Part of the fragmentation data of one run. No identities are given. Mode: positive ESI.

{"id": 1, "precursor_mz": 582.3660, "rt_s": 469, "mz_values": [81.0314,87.0448,158.9647,184.8889,258.1698,559.3520,559.8643,579.8941,580.3936,582.3695], "intensity_values": [3,3,3,5,5,3,3,5,3,100]}

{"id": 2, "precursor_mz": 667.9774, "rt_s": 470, "mz_values": [117.0912,215.1452,226.9438,273.1851,302.7087,311.2905,353.0830,665.4558,665.4858,667.9845], "intensity_values": [61,55,91,59,47,44,46,44,40,100]}

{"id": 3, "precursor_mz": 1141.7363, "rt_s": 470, "mz_values": [226.9545,241.0384,498.9088,663.8661,791.4531,1095.7389,1096.7552,1124.2417,1137.7568,1141.7522], "intensity_values": [25,8,10,10,9,11,10,8,9,100]}

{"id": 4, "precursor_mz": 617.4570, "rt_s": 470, "mz_values": [186.9091,337.1054,404.8124,420.8781,427.1088,582.3053,614.4547,615.3969,615.5790,617.4598], "intensity_values": [11,25,10,10,9,9,13,20,16,100]}

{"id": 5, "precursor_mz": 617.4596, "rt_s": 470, "mz_values": [200.9486,336.8799,337.1041,491.1570,562.5308,582.3629,597.4200,614.4127,615.5821,617.4595], "intensity_values": [11,8,9,9,9,11,9,14,18,100]}

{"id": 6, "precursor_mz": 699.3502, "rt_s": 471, "mz_values": [97.9205,226.9470,335.1702,337.0607,337.1027,338.1090,375.1862,430.9062,498.9060,670.9575], "intensity_values": [8,10,9,9,100,17,8,10,12,11]}

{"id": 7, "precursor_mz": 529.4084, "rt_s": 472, "mz_values": [144.9246,166.9246,200.9544,270.9658,370.8051,482.3200,527.3482,527.5159,527.8710,529.4073], "intensity_values": [5,7,5,5,6,7,6,6,11,100]}

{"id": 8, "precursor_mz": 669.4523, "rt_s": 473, "mz_values": [101.0676,158.9634,200.9500,226.9512,264.9341,298.9923,666.9617,667.0026,667.4533,669.4484], "intensity_values": [10,8,10,10,9,8,12,8,16,100]}

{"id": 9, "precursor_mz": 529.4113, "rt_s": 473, "mz_values": [129.9871,133.0972,166.0882,216.0927,226.9042,466.2688,514.3718,527.3420,527.8415,529.4094], "intensity_values": [9,10,10,10,9,13,11,10,9,100]}

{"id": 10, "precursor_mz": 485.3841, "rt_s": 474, "mz_values": [125.0783,125.1357,144.0773,173.0753,233.9128,244.8715,264.1220,407.3260,482.3593,485.3796], "intensity_values": [10,7,8,7,6,6,6,6,6,100]}

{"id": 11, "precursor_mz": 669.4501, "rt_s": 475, "mz_values": [140.0555,158.9605,203.1294,226.9517,245.0188,290.8626,630.9436,666.9894,667.3875,669.4512], "intensity_values": [8,9,9,12,8,7,8,20,14,100]}

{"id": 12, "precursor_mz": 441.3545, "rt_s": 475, "mz_values": [168.1378,393.3111,416.2122,422.4287,423.3135,425.3363,438.4915,439.2934,439.5111,441.3551], "intensity_values": [8,7,7,7,8,10,9,8,8,100]}

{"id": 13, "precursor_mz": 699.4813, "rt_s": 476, "mz_values": [117.0929,158.9624,226.9488,233.1782,252.8849,337.1042,430.9141,696.4498,697.0050,699.4797], "intensity_values": [8,7,12,5,5,5,11,7,7,100]}

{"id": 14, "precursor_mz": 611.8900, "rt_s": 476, "mz_values": [81.0307,87.0456,117.0882,200.9488,226.9173,254.9005,336.9215,514.2558,609.4034,611.8938], "intensity_values": [12,21,11,10,9,12,13,8,18,100]}

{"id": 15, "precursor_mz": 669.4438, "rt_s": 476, "mz_values": [185.1216,226.9517,337.1151,352.8891,362.9292,464.8684,494.2699,505.3393,666.3755,669.4466], "intensity_values": [11,10,7,8,6,7,6,9,7,100]}

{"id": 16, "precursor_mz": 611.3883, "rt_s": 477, "mz_values": [87.0439,200.9520,203.1298,229.1367,337.1042,588.3839,608.9136,609.3676,609.4125,611.3911], "intensity_values": [9,7,7,8,6,5,7,5,17,100]}

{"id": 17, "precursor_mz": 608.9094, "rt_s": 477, "mz_values": [87.0440,90.9790,158.9609,183.0625,337.1054,344.8676,428.2270,472.9088,605.3994,608.9102], "intensity_values": [59,32,41,32,32,35,25,36,36,100]}

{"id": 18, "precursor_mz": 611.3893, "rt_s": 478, "mz_values": [81.0308,87.0445,200.1222,200.9573,588.3898,588.9026,589.3748,608.9045,609.4195,611.3857], "intensity_values": [7,20,4,4,7,3,3,8,10,100]}

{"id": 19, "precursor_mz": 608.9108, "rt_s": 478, "mz_values": [87.0425,128.9516,226.9493,229.1457,307.7805,415.2477,588.3801,605.2446,607.3778,608.9062], "intensity_values": [100,33,32,50,22,29,61,22,35,69]}

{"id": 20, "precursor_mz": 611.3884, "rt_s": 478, "mz_values": [87.0441,158.9652,200.9469,203.1228,287.1813,404.9165,588.3909,608.9165,609.4274,611.3912], "intensity_values": [11,2,4,3,3,3,9,4,5,100]}

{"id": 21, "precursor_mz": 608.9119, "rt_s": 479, "mz_values": [87.0437,203.1260,258.1662,337.1055,359.2083,472.9130,588.4004,588.8918,607.3856,608.9113], "intensity_values": [89,66,36,65,34,45,41,93,38,100]}

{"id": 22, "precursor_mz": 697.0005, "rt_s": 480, "mz_values": [81.0318,117.0940,175.1342,226.9549,233.1747,337.1136,343.2105,355.2841,447.3020,696.9968], "intensity_values": [76,62,100,79,67,75,58,47,63,89]}

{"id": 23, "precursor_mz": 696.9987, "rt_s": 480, "mz_values": [117.0910,158.9625,244.1677,273.1901,337.1055,389.2550,667.6507,688.4847,694.4701,697.0034], "intensity_values": [93,77,69,78,76,55,51,96,73,100]}

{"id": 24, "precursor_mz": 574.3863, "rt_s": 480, "mz_values": [166.9272,184.8919,202.0918,203.2105,230.1448,326.8303,337.1045,390.9283,537.3578,574.3904], "intensity_values": [9,16,9,11,9,10,9,9,12,100]}

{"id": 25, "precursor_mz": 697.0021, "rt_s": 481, "mz_values": [117.0898,175.1319,226.9519,233.1756,273.1864,389.2581,447.2948,563.3803,688.4935,693.4105], "intensity_values": [100,61,100,99,69,63,61,93,62,57]}

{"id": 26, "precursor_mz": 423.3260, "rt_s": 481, "mz_values": [80.9536,90.9762,218.9213,226.9511,239.1075,242.8271,286.8112,340.3332,421.2311,421.2931], "intensity_values": [54,84,100,79,66,47,53,47,65,65]}

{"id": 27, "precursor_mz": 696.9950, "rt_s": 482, "mz_values": [117.0929,175.1297,215.1385,233.1710,311.2882,337.1040,389.2547,447.2886,563.3856,688.9766], "intensity_values": [53,55,51,76,46,100,77,53,52,55]}

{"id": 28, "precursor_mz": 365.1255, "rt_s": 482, "mz_values": [90.9791,99.1124,158.9649,223.9970,226.9509,243.0869,252.8803,348.3336,363.1641,363.2503], "intensity_values": [39,21,52,20,100,20,20,28,26,20]}

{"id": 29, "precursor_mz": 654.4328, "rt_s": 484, "mz_values": [203.1342,214.1355,226.9495,337.1044,338.1066,362.9226,430.9101,651.4425,652.4355,654.4255], "intensity_values": [3,5,6,100,21,4,4,7,4,13]}

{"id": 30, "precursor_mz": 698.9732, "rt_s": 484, "mz_values": [117.0904,226.9512,271.9037,337.0945,389.2577,498.8948,688.9932,696.5008,696.9933,698.9684], "intensity_values": [24,13,11,13,11,15,10,12,19,100]}

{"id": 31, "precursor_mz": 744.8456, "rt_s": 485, "mz_values": [230.9707,312.2153,337.1087,438.7918,444.3731,460.9819,603.9396,737.4004,737.5080,744.8480], "intensity_values": [13,13,16,19,17,13,12,12,17,100]}

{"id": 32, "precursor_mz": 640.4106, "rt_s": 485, "mz_values": [100.0737,133.0624,186.8953,226.9504,311.2918,509.2853,561.6711,611.8774,633.6135,640.4116], "intensity_values": [13,11,10,21,10,11,11,11,10,100]}

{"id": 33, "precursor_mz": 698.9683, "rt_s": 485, "mz_values": [158.9576,216.9274,226.9525,337.1013,362.9341,430.9203,488.9946,603.4210,646.9160,698.9717], "intensity_values": [15,9,22,13,15,11,10,9,9,100]}

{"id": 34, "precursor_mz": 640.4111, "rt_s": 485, "mz_values": [87.0451,199.0321,203.1242,226.9495,325.2003,603.9365,617.4219,637.9609,638.4370,640.4082], "intensity_values": [9,5,4,8,4,4,5,7,9,100]}

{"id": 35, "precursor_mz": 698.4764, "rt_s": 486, "mz_values": [117.0905,226.9527,312.2961,362.9355,430.9025,563.3986,688.9863,695.2188,696.4554,698.4705], "intensity_values": [7,8,7,6,6,8,6,7,9,100]}

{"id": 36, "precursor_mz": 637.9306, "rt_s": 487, "mz_values": [87.0455,101.0586,182.1288,226.9507,329.2478,588.9005,617.9088,635.1397,635.4075,637.9295], "intensity_values": [34,29,30,38,40,30,34,28,33,100]}

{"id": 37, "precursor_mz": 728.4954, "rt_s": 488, "mz_values": [117.0895,215.1422,226.9531,273.1818,724.6069,725.4958,725.6161,725.8232,726.5089,728.4996], "intensity_values": [9,4,7,4,7,6,9,16,7,100]}

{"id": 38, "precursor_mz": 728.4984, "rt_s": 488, "mz_values": [226.9560,233.1706,724.6007,725.4724,725.6011,726.0161,726.1868,726.5137,726.5844,728.4968], "intensity_values": [3,3,7,3,3,6,3,10,2,100]}

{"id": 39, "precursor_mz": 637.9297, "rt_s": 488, "mz_values": [80.9545,87.0447,117.0848,226.9504,243.9440,338.1160,362.9234,430.9211,617.4211,635.4208], "intensity_values": [34,86,63,100,39,34,55,38,79,77]}

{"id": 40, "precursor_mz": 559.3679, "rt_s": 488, "mz_values": [115.0752,158.9640,207.0986,216.9223,226.8740,321.2407,521.6270,557.0437,557.3480,559.3670], "intensity_values": [8,9,9,10,8,7,9,7,8,100]}

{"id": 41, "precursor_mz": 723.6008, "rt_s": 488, "mz_values": [175.1336,184.8923,226.9549,233.1761,273.1421,320.8703,365.1393,701.0938,720.4531,723.6074], "intensity_values": [14,14,11,23,9,11,9,10,21,100]}

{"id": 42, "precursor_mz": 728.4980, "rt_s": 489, "mz_values": [117.0902,186.1199,233.1736,685.4394,718.0190,725.4874,725.8229,726.0214,726.5197,728.5015], "intensity_values": [6,2,2,2,2,2,2,10,6,100]}

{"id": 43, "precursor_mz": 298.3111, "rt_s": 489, "mz_values": [80.9468,90.9749,158.1224,161.1325,184.8866,252.8597,298.3124], "intensity_values": [4,4,3,3,7,3,100]}

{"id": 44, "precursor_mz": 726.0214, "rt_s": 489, "mz_values": [101.0961,117.0874,175.1339,233.1806,244.1631,718.5015,723.4697,723.6097,724.4858,726.0214], "intensity_values": [30,37,51,33,66,45,43,87,33,100]}

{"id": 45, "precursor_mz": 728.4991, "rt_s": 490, "mz_values": [117.0908,175.1302,186.1246,215.1457,226.9494,725.4783,725.8322,726.0243,726.5211,728.5007], "intensity_values": [3,2,1,1,2,2,1,8,5,100]}

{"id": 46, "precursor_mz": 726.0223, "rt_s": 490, "mz_values": [99.0824,117.0901,255.1609,313.2023,389.2615,722.4927,723.3972,723.6286,724.4675,726.0158], "intensity_values": [32,71,27,27,32,34,47,40,47,100]}

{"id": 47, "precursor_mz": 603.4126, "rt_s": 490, "mz_values": [91.9838,162.9007,200.1145,206.1440,216.9217,235.1601,288.0544,582.4001,601.4119,603.4117], "intensity_values": [4,6,5,7,4,5,4,4,7,100]}

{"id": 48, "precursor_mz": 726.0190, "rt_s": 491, "mz_values": [81.0311,115.0799,117.0900,175.1313,233.1735,505.3409,717.5101,723.4525,724.4296,726.0255], "intensity_values": [34,19,23,33,25,16,20,18,16,100]}

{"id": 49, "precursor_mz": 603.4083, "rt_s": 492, "mz_values": [158.9636,186.1270,207.1257,270.0927,337.1034,346.8057,547.1191,601.2732,601.4084,603.4130], "intensity_values": [6,5,5,5,11,4,5,4,14,100]}

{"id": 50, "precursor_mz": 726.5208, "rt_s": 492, "mz_values": [116.0738,117.0913,175.1338,226.9411,233.1829,447.2888,505.3423,681.4260,723.3779,726.5247], "intensity_values": [26,29,38,28,43,37,34,31,28,100]}

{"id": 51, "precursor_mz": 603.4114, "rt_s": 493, "mz_values": [177.1220,184.8902,200.9532,244.9705,264.1967,396.8938,505.2949,600.9288,601.4520,603.4106], "intensity_values": [5,6,8,5,7,5,5,8,7,100]}

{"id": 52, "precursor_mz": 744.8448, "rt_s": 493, "mz_values": [186.1221,226.9522,299.2037,389.2646,393.2136,410.2710,732.3654,741.8862,743.1954,744.8448], "intensity_values": [18,18,13,9,10,12,9,9,18,100]}

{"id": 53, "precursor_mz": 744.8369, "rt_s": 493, "mz_values": [195.8107,226.9453,363.9092,380.2454,383.2819,698.9785,737.5135,741.0110,743.1940,744.8433], "intensity_values": [7,11,6,7,7,6,6,6,8,100]}

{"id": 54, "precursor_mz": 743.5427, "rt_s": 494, "mz_values": [87.0448,157.1028,226.9479,244.1748,429.2800,497.3366,525.3594,621.4207,737.4811,740.5835], "intensity_values": [58,67,100,79,60,63,65,82,60,65]}

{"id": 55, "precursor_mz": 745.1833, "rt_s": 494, "mz_values": [87.0467,158.9679,200.9517,226.9509,402.9429,737.5052,742.0127,743.1872,743.5270,745.1790], "intensity_values": [9,7,7,7,7,11,10,14,13,100]}

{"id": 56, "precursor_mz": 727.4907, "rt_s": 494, "mz_values": [184.8904,244.1648,252.8770,331.2188,389.2482,448.3002,718.0093,724.9534,725.4985,727.4914], "intensity_values": [11,9,9,14,9,9,7,16,12,100]}

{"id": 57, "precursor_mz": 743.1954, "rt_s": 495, "mz_values": [87.0453,186.1234,226.9509,305.2019,438.2959,448.3175,540.8875,553.3814,737.5214,741.5071], "intensity_values": [67,86,61,62,70,69,100,69,100,66]}

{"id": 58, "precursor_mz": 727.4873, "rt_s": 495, "mz_values": [108.0847,117.0907,175.1303,447.2821,599.4228,621.4265,717.5115,724.4514,725.8276,727.4885], "intensity_values": [8,22,19,9,9,10,11,10,12,100]}

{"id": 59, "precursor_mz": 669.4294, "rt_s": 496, "mz_values": [87.0453,226.9502,229.1451,599.4278,600.4323,601.4302,621.4092,666.9546,667.4541,669.4323], "intensity_values": [8,4,2,16,5,3,6,10,8,100]}

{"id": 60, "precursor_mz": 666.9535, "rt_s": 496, "mz_values": [87.0429,200.1166,287.1835,331.1836,599.4333,600.4346,600.4716,621.4065,663.4631,666.9449], "intensity_values": [54,29,17,17,100,33,20,25,18,83]}

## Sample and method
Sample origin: Homo sapiens
Mass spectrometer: maXis
Study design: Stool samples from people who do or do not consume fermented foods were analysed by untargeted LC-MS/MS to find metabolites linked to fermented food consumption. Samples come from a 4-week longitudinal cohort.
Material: feces
Data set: Danone fermentation study
